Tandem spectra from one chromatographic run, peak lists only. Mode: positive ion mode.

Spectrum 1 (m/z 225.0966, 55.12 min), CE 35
| m/z | rel. int. |
|---|---|
| 104.9403 | 5 |
| 108.9809 | 4 |
| 123.0147 | 8 |
| 137.0325 | 6 |
| 139.1102 | 4 |
| 147.0302 | 8 |
| 165.1463 | 23 |
| 166.0029 | 9 |
| 167.0826 | 10 |
| 179.0809 | 23 |
| 181.0845 | 4 |
| 183.0075 | 7 |
| 183.9224 | 9 |
| 189.0117 | 11 |
| 197.0528 | 26 |
| 207.0777 | 100 |
| 208.0664 | 7 |
| 209.0430 | 20 |

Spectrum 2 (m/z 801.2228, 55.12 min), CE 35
| m/z | rel. int. |
|---|---|
| 258.1017 | 3 |
| 286.0697 | 9 |
| 301.1728 | 100 |

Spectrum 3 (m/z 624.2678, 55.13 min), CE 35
| m/z | rel. int. |
|---|---|
| 229.1111 | 10 |
| 230.2323 | 9 |
| 244.1858 | 11 |
| 245.2033 | 13 |
| 257.2307 | 11 |
| 258.1805 | 8 |
| 260.1656 | 8 |
| 261.1415 | 6 |
| 275.1012 | 29 |
| 276.1881 | 40 |
| 301.0527 | 17 |
| 302.0902 | 20 |
| 317.2074 | 25 |
| 318.2437 | 15 |
| 319.0739 | 18 |
| 320.1085 | 26 |
| 588.4088 | 25 |
| 606.2079 | 100 |

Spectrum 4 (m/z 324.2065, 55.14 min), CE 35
| m/z | rel. int. |
|---|---|
| 212.1017 | 3 |
| 268.1693 | 100 |

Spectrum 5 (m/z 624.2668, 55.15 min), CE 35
| m/z | rel. int. |
|---|---|
| 229.1626 | 14 |
| 230.2053 | 10 |
| 244.1426 | 9 |
| 245.1678 | 11 |
| 257.2822 | 12 |
| 258.2166 | 12 |
| 260.1642 | 10 |
| 261.1415 | 13 |
| 275.0739 | 32 |
| 276.2523 | 28 |
| 301.1450 | 7 |
| 302.1831 | 12 |
| 317.1526 | 18 |
| 318.0862 | 16 |
| 319.0814 | 20 |
| 320.1909 | 21 |
| 588.3317 | 34 |
| 606.1700 | 100 |

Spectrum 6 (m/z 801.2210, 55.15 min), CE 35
| m/z | rel. int. |
|---|---|
| 271.0959 | 2 |
| 286.1535 | 9 |
| 301.1489 | 100 |
| 783.2404 | 4 |

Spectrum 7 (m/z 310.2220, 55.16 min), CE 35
| m/z | rel. int. |
|---|---|
| 102.9886 | 23 |
| 128.9317 | 4 |
| 146.9597 | 100 |
| 147.9590 | 50 |
| 165.0864 | 3 |
| 173.0718 | 3 |
| 190.9205 | 4 |
| 234.8118 | 6 |
| 292.2418 | 33 |
| 293.0970 | 50 |

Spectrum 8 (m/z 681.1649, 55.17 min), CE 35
| m/z | rel. int. |
|---|---|
| 285.9525 | 9 |
| 301.1732 | 100 |
| 433.2768 | 2 |
| 463.0532 | 3 |
| 505.0976 | 2 |
| 549.1451 | 52 |
| 595.0659 | 5 |
| 631.2411 | 2 |
| 637.3809 | 3 |
| 648.1939 | 30 |
| 649.2012 | 12 |
| 662.4757 | 6 |
| 663.3226 | 12 |

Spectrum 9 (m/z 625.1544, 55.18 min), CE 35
| m/z | rel. int. |
|---|---|
| 176.9989 | 25 |
| 245.1234 | 17 |
| 258.2269 | 13 |
| 275.1509 | 38 |
| 276.1212 | 49 |
| 287.1273 | 80 |
| 301.1892 | 16 |
| 302.2581 | 15 |
| 317.1454 | 26 |
| 318.1689 | 19 |
| 319.1301 | 34 |
| 320.0823 | 27 |
| 329.1666 | 26 |
| 339.0211 | 67 |
| 588.1604 | 32 |
| 589.2855 | 17 |
| 606.2871 | 100 |
| 607.1811 | 50 |

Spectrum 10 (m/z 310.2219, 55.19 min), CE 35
| m/z | rel. int. |
|---|---|
| 103.0301 | 26 |
| 129.0894 | 5 |
| 146.9585 | 100 |
| 148.0219 | 44 |
| 165.0636 | 3 |
| 173.0764 | 5 |
| 190.8773 | 5 |
| 205.0845 | 2 |
| 235.1187 | 3 |
| 292.1607 | 26 |
| 293.1798 | 66 |

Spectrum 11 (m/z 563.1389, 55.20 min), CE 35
| m/z | rel. int. |
|---|---|
| 315.1413 | 100 |
| 477.1193 | 22 |
| 519.0941 | 7 |
| 545.1279 | 3 |

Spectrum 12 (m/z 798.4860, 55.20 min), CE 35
| m/z | rel. int. |
|---|---|
| 233.1834 | 38 |
| 270.9774 | 55 |
| 272.0835 | 45 |
| 321.1833 | 100 |
| 365.0719 | 88 |
| 367.0612 | 54 |
| 408.8761 | 95 |
| 424.9833 | 45 |
| 469.0696 | 67 |
| 473.0703 | 41 |
| 519.1471 | 53 |
| 520.1958 | 63 |
| 616.3204 | 42 |
| 636.4119 | 41 |
| 665.6369 | 35 |
| 744.3124 | 46 |
| 762.8790 | 45 |
| 780.3255 | 91 |

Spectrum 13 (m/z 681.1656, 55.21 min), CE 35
| m/z | rel. int. |
|---|---|
| 258.0512 | 5 |
| 286.0807 | 12 |
| 289.2605 | 2 |
| 301.0428 | 100 |
| 433.2194 | 2 |
| 463.0786 | 5 |
| 505.1234 | 4 |
| 549.0933 | 49 |
| 595.0366 | 10 |
| 631.1669 | 4 |
| 637.3287 | 4 |
| 644.7834 | 2 |
| 648.1149 | 18 |
| 649.3160 | 8 |
| 663.2056 | 14 |

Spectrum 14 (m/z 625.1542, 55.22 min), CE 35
| m/z | rel. int. |
|---|---|
| 177.0660 | 21 |
| 228.9769 | 12 |
| 257.1487 | 10 |
| 260.2130 | 13 |
| 275.1568 | 31 |
| 276.1758 | 24 |
| 287.0766 | 60 |
| 301.2421 | 14 |
| 302.1865 | 11 |
| 317.0776 | 18 |
| 318.1865 | 19 |
| 319.1256 | 25 |
| 320.1523 | 14 |
| 329.2114 | 15 |
| 339.0444 | 39 |
| 588.2829 | 17 |
| 606.3347 | 100 |
| 607.3457 | 32 |

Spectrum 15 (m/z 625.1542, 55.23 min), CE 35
| m/z | rel. int. |
|---|---|
| 177.0873 | 42 |
| 178.1311 | 25 |
| 213.1449 | 16 |
| 245.2645 | 28 |
| 275.1406 | 18 |
| 287.0657 | 100 |
| 288.0524 | 73 |
| 317.0737 | 16 |
| 317.9823 | 24 |
| 329.2491 | 22 |
| 339.0444 | 73 |
| 340.0964 | 88 |
| 567.3699 | 21 |
| 582.3442 | 44 |
| 590.3934 | 25 |
| 598.1935 | 25 |
| 607.5306 | 48 |
| 608.2679 | 79 |

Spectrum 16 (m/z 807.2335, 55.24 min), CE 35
| m/z | rel. int. |
|---|---|
| 271.0569 | 91 |
| 272.2135 | 3 |
| 289.2030 | 7 |
| 433.2435 | 4 |
| 474.9904 | 2 |
| 501.0096 | 2 |
| 519.0667 | 100 |
| 541.1768 | 3 |
| 559.1296 | 12 |
| 789.1151 | 9 |

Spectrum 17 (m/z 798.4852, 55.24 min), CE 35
| m/z | rel. int. |
|---|---|
| 271.0866 | 42 |
| 272.1917 | 24 |
| 295.2916 | 25 |
| 321.0085 | 82 |
| 365.2668 | 100 |
| 367.1843 | 22 |
| 381.0465 | 29 |
| 409.1445 | 95 |
| 424.9969 | 22 |
| 453.2106 | 34 |
| 469.0239 | 54 |
| 513.2241 | 22 |
| 519.1346 | 53 |
| 520.0901 | 49 |
| 596.3546 | 22 |
| 636.4105 | 44 |
| 652.3400 | 22 |
| 780.1895 | 62 |

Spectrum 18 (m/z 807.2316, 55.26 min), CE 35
| m/z | rel. int. |
|---|---|
| 253.1012 | 4 |
| 271.0795 | 100 |
| 289.0817 | 12 |
| 433.1098 | 6 |
| 475.1675 | 3 |
| 500.9982 | 3 |
| 519.0902 | 98 |
| 559.0900 | 16 |
| 789.1547 | 6 |

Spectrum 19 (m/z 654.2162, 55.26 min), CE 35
| m/z | rel. int. |
|---|---|
| 213.0012 | 27 |
| 271.1112 | 70 |
| 272.1230 | 42 |
| 273.1084 | 29 |
| 274.1742 | 31 |
| 305.0988 | 13 |
| 328.8794 | 16 |
| 472.8005 | 26 |
| 496.7822 | 12 |
| 521.3966 | 47 |
| 522.2554 | 76 |
| 528.2748 | 12 |
| 587.7288 | 13 |
| 609.9963 | 29 |
| 618.3901 | 11 |
| 635.1360 | 12 |
| 636.1730 | 100 |
| 638.2897 | 11 |

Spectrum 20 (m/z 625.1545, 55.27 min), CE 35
| m/z | rel. int. |
|---|---|
| 176.9122 | 17 |
| 178.1056 | 24 |
| 287.0701 | 82 |
| 288.0588 | 59 |
| 317.3141 | 12 |
| 319.0986 | 15 |
| 321.2985 | 11 |
| 329.0199 | 29 |
| 330.0469 | 12 |
| 339.1432 | 52 |
| 340.2086 | 52 |
| 378.3607 | 12 |
| 580.7517 | 30 |
| 581.7056 | 16 |
| 590.0914 | 26 |
| 596.6792 | 9 |
| 607.2839 | 57 |
| 608.3870 | 100 |

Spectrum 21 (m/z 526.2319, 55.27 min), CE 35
| m/z | rel. int. |
|---|---|
| 265.2648 | 12 |
| 278.3228 | 16 |
| 309.0809 | 24 |
| 345.0943 | 14 |
| 362.1548 | 22 |
| 379.9900 | 100 |
| 402.4180 | 12 |
| 446.0536 | 24 |
| 447.0436 | 28 |
| 482.2484 | 15 |
| 489.8519 | 17 |
| 490.4659 | 31 |
| 491.2454 | 16 |
| 492.3306 | 14 |
| 500.3308 | 12 |
| 503.5197 | 31 |
| 508.2851 | 33 |
| 509.4503 | 18 |

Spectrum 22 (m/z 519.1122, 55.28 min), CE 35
| m/z | rel. int. |
|---|---|
| 271.0646 | 100 |
| 433.0079 | 23 |
| 475.2557 | 2 |
| 501.2402 | 3 |

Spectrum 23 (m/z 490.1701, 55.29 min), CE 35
| m/z | rel. int. |
|---|---|
| 147.0082 | 84 |
| 207.9467 | 3 |
| 224.9232 | 6 |
| 247.9841 | 3 |
| 265.2667 | 3 |
| 290.9236 | 3 |
| 309.0858 | 93 |
| 310.9385 | 3 |
| 334.9138 | 4 |
| 400.2902 | 3 |
| 430.4720 | 11 |
| 436.3159 | 6 |
| 440.7318 | 3 |
| 443.2298 | 3 |
| 460.3877 | 4 |
| 471.2357 | 8 |
| 472.4105 | 25 |
| 473.2719 | 100 |

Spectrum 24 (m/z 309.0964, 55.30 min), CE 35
| m/z | rel. int. |
|---|---|
| 146.9067 | 100 |
| 165.0181 | 3 |
| 213.0841 | 2 |
| 291.1055 | 36 |

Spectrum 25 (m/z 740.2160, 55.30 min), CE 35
| m/z | rel. int. |
|---|---|
| 272.1338 | 28 |
| 310.9873 | 13 |
| 346.9005 | 24 |
| 377.2346 | 16 |
| 395.1335 | 34 |
| 434.3167 | 13 |
| 437.2386 | 29 |
| 491.5015 | 24 |
| 521.4777 | 15 |
| 539.9343 | 21 |
| 558.6235 | 100 |
| 559.2906 | 30 |
| 581.1830 | 17 |
| 605.2619 | 13 |
| 687.0322 | 31 |
| 696.4045 | 19 |
| 704.6785 | 56 |
| 722.0479 | 69 |

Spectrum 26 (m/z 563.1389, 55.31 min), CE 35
| m/z | rel. int. |
|---|---|
| 315.1251 | 100 |
| 316.0887 | 47 |
| 477.0092 | 25 |
| 478.1363 | 17 |
| 519.1431 | 8 |
| 520.2186 | 4 |
| 545.1215 | 5 |
| 546.1331 | 2 |

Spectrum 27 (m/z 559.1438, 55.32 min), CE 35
| m/z | rel. int. |
|---|---|
| 237.0656 | 5 |
| 265.2193 | 8 |
| 283.0100 | 6 |
| 293.1367 | 30 |
| 311.1483 | 100 |
| 329.0746 | 40 |
| 347.0229 | 31 |
| 437.1955 | 8 |
| 473.1375 | 7 |
| 479.1596 | 6 |
| 487.0873 | 5 |
| 494.9705 | 6 |
| 499.2922 | 6 |
| 505.0593 | 9 |
| 515.4061 | 68 |
| 523.0057 | 30 |
| 540.0171 | 11 |
| 541.1116 | 32 |

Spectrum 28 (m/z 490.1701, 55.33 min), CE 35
| m/z | rel. int. |
|---|---|
| 146.9929 | 100 |
| 177.1685 | 7 |
| 209.2546 | 4 |
| 236.9267 | 4 |
| 252.2215 | 4 |
| 308.8800 | 98 |
| 324.2414 | 5 |
| 352.2196 | 5 |
| 385.2506 | 5 |
| 422.8761 | 7 |
| 426.7890 | 4 |
| 431.2267 | 14 |
| 446.2678 | 6 |
| 455.1157 | 9 |
| 464.2309 | 4 |
| 472.0566 | 24 |
| 473.1599 | 95 |
| 476.5439 | 8 |

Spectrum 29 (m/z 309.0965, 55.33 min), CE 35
| m/z | rel. int. |
|---|---|
| 127.0493 | 2 |
| 147.0579 | 100 |
| 165.0352 | 4 |
| 213.0806 | 2 |
| 251.0953 | 2 |
| 291.1689 | 48 |

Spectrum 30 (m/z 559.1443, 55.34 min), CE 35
| m/z | rel. int. |
|---|---|
| 231.1696 | 7 |
| 237.1642 | 6 |
| 243.0621 | 9 |
| 248.8310 | 4 |
| 265.1328 | 20 |
| 283.1224 | 8 |
| 293.0356 | 38 |
| 311.0073 | 100 |
| 329.0500 | 34 |
| 346.9276 | 35 |
| 419.0141 | 5 |
| 427.3880 | 5 |
| 455.0500 | 5 |
| 486.8116 | 8 |
| 515.3766 | 53 |
| 522.5616 | 10 |
| 523.2569 | 20 |
| 541.0385 | 51 |

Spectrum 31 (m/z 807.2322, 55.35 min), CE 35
| m/z | rel. int. |
|---|---|
| 253.1503 | 9 |
| 253.8859 | 7 |
| 271.0141 | 100 |
| 272.1800 | 72 |
| 289.0940 | 23 |
| 290.1234 | 9 |
| 314.0893 | 4 |
| 433.3065 | 7 |
| 434.1417 | 5 |
| 475.2372 | 4 |
| 502.0294 | 4 |
| 519.1128 | 73 |
| 520.2191 | 90 |
| 542.3400 | 4 |
| 559.1310 | 8 |
| 560.2618 | 24 |
| 661.5342 | 4 |
| 736.4297 | 4 |

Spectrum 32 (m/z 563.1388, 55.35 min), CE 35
| m/z | rel. int. |
|---|---|
| 315.1268 | 100 |
| 316.1365 | 31 |
| 477.0641 | 28 |
| 478.1407 | 12 |
| 519.0972 | 7 |
| 520.1384 | 2 |
| 545.1822 | 3 |

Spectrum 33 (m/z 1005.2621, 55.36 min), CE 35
| m/z | rel. int. |
|---|---|
| 519.0997 | 20 |
| 975.0950 | 100 |
| 986.9746 | 13 |

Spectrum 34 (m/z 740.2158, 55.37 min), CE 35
| m/z | rel. int. |
|---|---|
| 293.1520 | 22 |
| 310.8090 | 40 |
| 328.8051 | 28 |
| 346.9304 | 89 |
| 395.1716 | 48 |
| 424.9943 | 24 |
| 523.0967 | 50 |
| 540.8061 | 41 |
| 558.5124 | 100 |
| 559.1706 | 58 |
| 598.8170 | 26 |
| 605.1098 | 18 |
| 687.1896 | 45 |
| 693.4509 | 19 |
| 703.2045 | 21 |
| 704.3809 | 37 |
| 721.4460 | 76 |
| 722.3200 | 21 |

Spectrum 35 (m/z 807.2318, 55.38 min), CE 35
| m/z | rel. int. |
|---|---|
| 252.9377 | 5 |
| 254.2629 | 5 |
| 271.0209 | 92 |
| 272.1424 | 57 |
| 289.1623 | 24 |
| 290.0951 | 12 |
| 314.1477 | 3 |
| 433.4807 | 8 |
| 434.2919 | 5 |
| 476.0494 | 3 |
| 519.2107 | 73 |
| 520.2016 | 100 |
| 559.1202 | 5 |
| 560.2593 | 17 |
| 651.8932 | 4 |
| 676.2092 | 5 |
| 789.7078 | 3 |
| 790.3881 | 5 |

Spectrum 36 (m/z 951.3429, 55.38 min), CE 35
| m/z | rel. int. |
|---|---|
| 270.9919 | 33 |
| 379.2629 | 4 |
| 433.0474 | 6 |
| 519.1463 | 100 |
| 543.0339 | 6 |
| 565.3419 | 7 |
| 635.4213 | 4 |
| 703.1478 | 13 |
| 757.3130 | 6 |
| 771.4336 | 7 |
| 788.2319 | 5 |
| 789.4675 | 7 |
| 865.0775 | 6 |
| 906.8959 | 6 |
| 918.1868 | 7 |
| 919.4268 | 4 |
| 932.7905 | 16 |
| 933.4562 | 32 |

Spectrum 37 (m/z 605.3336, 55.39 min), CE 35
| m/z | rel. int. |
|---|---|
| 441.2538 | 5 |
| 533.2861 | 4 |
| 543.2453 | 2 |
| 561.3246 | 7 |
| 569.3349 | 8 |
| 577.3890 | 9 |
| 587.3771 | 100 |

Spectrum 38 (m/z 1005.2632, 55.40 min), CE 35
| m/z | rel. int. |
|---|---|
| 519.0442 | 20 |
| 651.1328 | 3 |
| 703.0673 | 6 |
| 937.2758 | 2 |
| 974.6030 | 22 |
| 975.2191 | 100 |
| 986.8601 | 11 |

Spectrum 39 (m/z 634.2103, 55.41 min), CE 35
| m/z | rel. int. |
|---|---|
| 257.2815 | 3 |
| 267.2506 | 3 |
| 273.1640 | 3 |
| 288.8102 | 10 |
| 291.3077 | 7 |
| 389.2250 | 5 |
| 406.8365 | 9 |
| 424.7656 | 16 |
| 441.2880 | 4 |
| 452.8209 | 100 |
| 500.4377 | 4 |
| 522.3846 | 3 |
| 562.7725 | 4 |
| 590.2659 | 8 |
| 597.3126 | 5 |
| 598.4146 | 3 |
| 615.6432 | 28 |
| 616.4772 | 83 |

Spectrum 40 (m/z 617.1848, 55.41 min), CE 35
| m/z | rel. int. |
|---|---|
| 275.0329 | 20 |
| 309.2672 | 19 |
| 311.2911 | 16 |
| 397.1473 | 17 |
| 404.9374 | 20 |
| 423.4706 | 14 |
| 435.2150 | 15 |
| 437.2453 | 16 |
| 455.1486 | 19 |
| 530.9792 | 12 |
| 534.6865 | 30 |
| 559.3885 | 13 |
| 571.2110 | 30 |
| 573.3445 | 42 |
| 581.3608 | 29 |
| 589.4365 | 12 |
| 599.2704 | 100 |
| 604.8717 | 18 |

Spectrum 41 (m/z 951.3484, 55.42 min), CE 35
| m/z | rel. int. |
|---|---|
| 271.1116 | 24 |
| 433.1212 | 4 |
| 519.1622 | 100 |
| 667.3556 | 4 |
| 685.2233 | 6 |
| 703.2955 | 3 |
| 758.0809 | 4 |
| 787.1900 | 4 |
| 932.8544 | 7 |
| 933.4549 | 4 |

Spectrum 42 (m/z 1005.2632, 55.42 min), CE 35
| m/z | rel. int. |
|---|---|
| 519.2432 | 11 |
| 520.0888 | 11 |
| 975.5172 | 13 |
| 976.1426 | 100 |
| 987.6664 | 6 |
| 988.2810 | 7 |

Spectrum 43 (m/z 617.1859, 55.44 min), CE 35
| m/z | rel. int. |
|---|---|
| 255.1571 | 6 |
| 257.0867 | 6 |
| 291.1198 | 6 |
| 313.1314 | 7 |
| 437.2040 | 8 |
| 451.1595 | 8 |
| 453.0853 | 8 |
| 469.3669 | 8 |
| 501.3852 | 6 |
| 531.0915 | 10 |
| 544.9617 | 7 |
| 572.4203 | 12 |
| 573.3775 | 27 |
| 581.1625 | 6 |
| 584.4152 | 6 |
| 594.2154 | 6 |
| 599.2252 | 100 |
| 607.8816 | 12 |

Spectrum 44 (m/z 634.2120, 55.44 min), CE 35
| m/z | rel. int. |
|---|---|
| 231.1535 | 2 |
| 249.2104 | 3 |
| 270.8840 | 9 |
| 289.0900 | 3 |
| 291.1874 | 8 |
| 309.1834 | 4 |
| 389.0445 | 4 |
| 406.8631 | 6 |
| 434.8820 | 5 |
| 452.9059 | 100 |
| 486.2117 | 2 |
| 580.4262 | 2 |
| 588.3132 | 3 |
| 589.9362 | 3 |
| 595.6424 | 3 |
| 600.8923 | 3 |
| 615.2421 | 7 |
| 616.3975 | 76 |

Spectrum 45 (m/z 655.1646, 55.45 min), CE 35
| m/z | rel. int. |
|---|---|
| 207.1682 | 5 |
| 272.1594 | 3 |
| 287.1885 | 3 |
| 317.1619 | 100 |
| 339.0824 | 66 |
| 359.2225 | 23 |
| 395.1177 | 3 |
| 425.0945 | 8 |
| 443.0765 | 3 |
| 461.0793 | 3 |
| 491.2444 | 7 |
| 493.4175 | 3 |
| 517.2484 | 6 |
| 523.4303 | 3 |
| 553.0436 | 5 |
| 619.0834 | 4 |
| 636.2422 | 10 |
| 637.1081 | 21 |

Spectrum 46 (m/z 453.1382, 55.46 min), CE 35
| m/z | rel. int. |
|---|---|
| 147.0295 | 100 |
| 164.9952 | 5 |
| 231.0479 | 3 |
| 254.9735 | 5 |
| 271.1754 | 10 |
| 273.1401 | 5 |
| 288.9377 | 4 |
| 291.0381 | 59 |
| 299.1241 | 5 |
| 309.0461 | 11 |
| 351.2397 | 12 |
| 379.2345 | 3 |
| 393.3762 | 3 |
| 394.1634 | 4 |
| 395.2735 | 3 |
| 417.1042 | 3 |
| 434.1573 | 8 |
| 435.1528 | 21 |

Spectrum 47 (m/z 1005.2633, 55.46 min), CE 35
| m/z | rel. int. |
|---|---|
| 433.1094 | 3 |
| 519.0833 | 7 |
| 520.2420 | 10 |
| 703.3066 | 4 |
| 920.2224 | 5 |
| 975.4741 | 23 |
| 976.1875 | 100 |
| 987.6582 | 5 |
| 988.3950 | 5 |

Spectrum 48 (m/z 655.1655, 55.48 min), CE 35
| m/z | rel. int. |
|---|---|
| 302.1216 | 3 |
| 317.1310 | 100 |
| 321.0580 | 2 |
| 337.9200 | 2 |
| 339.1349 | 40 |
| 359.0887 | 27 |
| 425.1238 | 10 |
| 443.0640 | 2 |
| 461.1934 | 4 |
| 491.0469 | 12 |
| 522.0910 | 2 |
| 552.6474 | 3 |
| 553.2878 | 2 |
| 618.9351 | 3 |
| 636.2979 | 5 |
| 637.1384 | 16 |

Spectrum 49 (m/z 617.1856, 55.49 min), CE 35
| m/z | rel. int. |
|---|---|
| 183.1784 | 14 |
| 285.1879 | 22 |
| 310.0504 | 12 |
| 316.0256 | 24 |
| 368.0248 | 14 |
| 423.3786 | 18 |
| 424.2982 | 25 |
| 438.4565 | 13 |
| 439.2438 | 36 |
| 454.9700 | 16 |
| 474.0831 | 14 |
| 491.5652 | 15 |
| 541.8907 | 16 |
| 572.4127 | 16 |
| 573.3660 | 20 |
| 574.3829 | 38 |
| 600.2028 | 100 |
| 601.4003 | 55 |

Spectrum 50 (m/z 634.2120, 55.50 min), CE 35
| m/z | rel. int. |
|---|---|
| 255.0759 | 89 |
| 271.0056 | 57 |
| 297.1580 | 7 |
| 301.1161 | 27 |
| 327.1774 | 8 |
| 387.2528 | 8 |
| 433.2241 | 7 |
| 452.6631 | 19 |
| 453.7637 | 41 |
| 503.0512 | 93 |
| 548.7169 | 11 |
| 573.3236 | 13 |
| 575.3179 | 6 |
| 590.9105 | 10 |
| 591.5847 | 9 |
| 599.4893 | 11 |
| 607.4938 | 6 |
| 617.2431 | 100 |

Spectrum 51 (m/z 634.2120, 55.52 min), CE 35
| m/z | rel. int. |
|---|---|
| 255.1298 | 94 |
| 271.0687 | 66 |
| 291.1728 | 7 |
| 301.1254 | 19 |
| 345.0949 | 5 |
| 387.2067 | 9 |
| 452.8320 | 24 |
| 453.7955 | 30 |
| 454.4152 | 7 |
| 459.1247 | 5 |
| 463.2809 | 6 |
| 467.4177 | 7 |
| 503.1293 | 66 |
| 573.0076 | 6 |
| 591.2751 | 18 |
| 599.2711 | 13 |
| 603.3962 | 13 |
| 617.2585 | 100 |

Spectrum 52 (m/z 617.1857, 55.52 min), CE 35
| m/z | rel. int. |
|---|---|
| 411.9597 | 10 |
| 423.1699 | 14 |
| 424.7009 | 14 |
| 428.4336 | 7 |
| 434.2192 | 7 |
| 458.3298 | 10 |
| 525.1323 | 11 |
| 530.8023 | 7 |
| 537.1053 | 15 |
| 544.2141 | 9 |
| 555.5027 | 7 |
| 572.2937 | 8 |
| 573.7335 | 25 |
| 586.2547 | 7 |
| 590.3119 | 19 |
| 595.6353 | 15 |
| 600.2926 | 100 |
| 601.3294 | 31 |

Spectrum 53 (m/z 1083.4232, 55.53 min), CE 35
| m/z | rel. int. |
|---|---|
| 433.1733 | 29 |
| 519.0265 | 65 |
| 561.2032 | 15 |
| 569.7216 | 10 |
| 596.3687 | 14 |
| 663.4678 | 15 |
| 681.2130 | 15 |
| 744.8428 | 9 |
| 871.0687 | 15 |
| 903.4761 | 39 |
| 905.0973 | 7 |
| 907.1992 | 10 |
| 918.9639 | 12 |
| 920.6193 | 25 |
| 921.3734 | 100 |
| 951.1510 | 18 |
| 1039.8008 | 9 |
| 1065.5496 | 25 |

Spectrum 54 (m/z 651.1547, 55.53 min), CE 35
| m/z | rel. int. |
|---|---|
| 271.0263 | 100 |
| 272.0349 | 92 |
| 403.1802 | 2 |
| 404.2313 | 3 |
| 433.0013 | 2 |
| 434.0875 | 5 |
| 476.2520 | 4 |
| 502.2346 | 3 |
| 519.0840 | 24 |
| 520.1880 | 92 |
| 566.1442 | 10 |
| 634.1518 | 6 |

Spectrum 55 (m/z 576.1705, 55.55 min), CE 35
| m/z | rel. int. |
|---|---|
| 395.0303 | 100 |
| 557.6241 | 13 |
| 558.4974 | 37 |

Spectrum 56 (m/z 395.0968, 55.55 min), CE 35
| m/z | rel. int. |
|---|---|
| 119.0694 | 5 |
| 126.9438 | 4 |
| 146.9379 | 100 |
| 165.0263 | 4 |
| 231.0307 | 6 |
| 291.1807 | 13 |
| 377.0384 | 15 |

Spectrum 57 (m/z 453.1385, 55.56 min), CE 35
| m/z | rel. int. |
|---|---|
| 146.9931 | 100 |
| 148.0575 | 56 |
| 187.0600 | 5 |
| 241.2423 | 5 |
| 271.0991 | 6 |
| 290.9995 | 28 |
| 292.1705 | 60 |
| 309.2596 | 8 |
| 310.1276 | 13 |
| 352.0921 | 20 |
| 408.4031 | 5 |
| 409.3152 | 6 |
| 418.1052 | 5 |
| 424.8110 | 7 |
| 427.3729 | 5 |
| 435.5180 | 7 |
| 436.1866 | 24 |
| 437.2319 | 22 |

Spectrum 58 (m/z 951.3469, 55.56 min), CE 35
| m/z | rel. int. |
|---|---|
| 271.0618 | 40 |
| 272.0823 | 19 |
| 313.0415 | 4 |
| 314.1003 | 2 |
| 349.2780 | 4 |
| 433.0236 | 6 |
| 434.1367 | 4 |
| 476.2076 | 3 |
| 519.1390 | 100 |
| 520.1683 | 95 |
| 592.3060 | 3 |
| 668.3516 | 4 |
| 685.1885 | 3 |
| 686.2918 | 14 |
| 703.2759 | 6 |
| 704.2134 | 11 |
| 916.4925 | 6 |
| 934.2449 | 17 |

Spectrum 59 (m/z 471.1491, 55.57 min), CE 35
| m/z | rel. int. |
|---|---|
| 309.3347 | 24 |
| 317.2484 | 10 |
| 329.1223 | 15 |
| 333.0873 | 14 |
| 335.2386 | 15 |
| 339.0164 | 10 |
| 345.3424 | 15 |
| 371.3974 | 9 |
| 383.4175 | 9 |
| 397.2030 | 18 |
| 410.9361 | 11 |
| 426.7444 | 20 |
| 431.6664 | 8 |
| 443.0017 | 15 |
| 447.2958 | 9 |
| 452.9843 | 100 |
| 453.6519 | 39 |
| 454.4400 | 18 |

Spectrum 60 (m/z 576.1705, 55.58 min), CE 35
| m/z | rel. int. |
|---|---|
| 395.0457 | 100 |
| 557.9212 | 23 |
| 558.7547 | 23 |

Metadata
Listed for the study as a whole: Petroselinum crispum, blank sample
Mass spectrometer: LTQ-FT (Thermo Fisher Scientific)
Sample: cultivar: Paramount; treatment: greenhouse grown, 15N labeled; tissue: shoot
Dataset: LC-MS analysis of parsley
